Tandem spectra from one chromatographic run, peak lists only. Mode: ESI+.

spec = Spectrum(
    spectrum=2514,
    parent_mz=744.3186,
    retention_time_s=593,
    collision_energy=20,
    msms=[(744.3245, 100), (744.8155, 46)]
)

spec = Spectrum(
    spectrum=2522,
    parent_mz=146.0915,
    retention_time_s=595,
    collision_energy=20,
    msms=[(69.0339, 36), (85.0283, 100), (86.0600, 53), (87.0443, 54), (97.0281, 35), (146.0921, 50)]
)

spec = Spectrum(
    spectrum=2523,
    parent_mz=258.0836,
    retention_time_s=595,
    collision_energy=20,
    msms=[(90.0553, 100)]
)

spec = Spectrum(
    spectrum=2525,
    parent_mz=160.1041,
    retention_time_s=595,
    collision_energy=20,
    msms=[(85.0280, 78), (102.0934, 74), (103.0391, 100), (160.1080, 56)]
)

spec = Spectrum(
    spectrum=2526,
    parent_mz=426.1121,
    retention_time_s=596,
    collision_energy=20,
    msms=[(90.0550, 100)]
)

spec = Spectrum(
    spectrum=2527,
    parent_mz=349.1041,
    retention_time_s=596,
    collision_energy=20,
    msms=[(85.0283, 9), (169.0352, 100), (170.0388, 5)]
)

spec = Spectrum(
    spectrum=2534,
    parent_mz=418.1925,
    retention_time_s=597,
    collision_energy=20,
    msms=[(418.1916, 100)]
)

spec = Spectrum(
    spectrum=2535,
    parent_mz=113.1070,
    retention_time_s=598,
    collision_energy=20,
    msms=[(70.0651, 83), (113.1078, 100)]
)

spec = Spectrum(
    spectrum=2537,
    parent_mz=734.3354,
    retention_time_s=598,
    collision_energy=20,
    msms=[(445.2514, 44), (645.3354, 49), (734.3337, 100)]
)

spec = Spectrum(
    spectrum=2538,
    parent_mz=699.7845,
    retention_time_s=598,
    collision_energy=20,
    msms=[(184.0721, 100)]
)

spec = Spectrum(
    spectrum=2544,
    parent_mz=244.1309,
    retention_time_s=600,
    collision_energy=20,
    msms=[(70.0652, 100), (88.0759, 27), (147.0768, 24)]
)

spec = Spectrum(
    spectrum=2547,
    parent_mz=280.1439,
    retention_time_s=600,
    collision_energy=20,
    msms=[(120.0659, 61), (216.1218, 64), (262.1289, 100)]
)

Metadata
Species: Homo sapiens
Instrument: Bruker Impact II QqTOF
Run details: method: HILIC; SeQuant ZIC-pHILIC Column; Bruker Impact II QqTOF; material: serum; clinical group: compensated NAFLD-related cirrhosis; chromatography: HILIC; SeQuant ZIC-pHILIC Column
Dataset: Cirrhosis-related metabolomics study
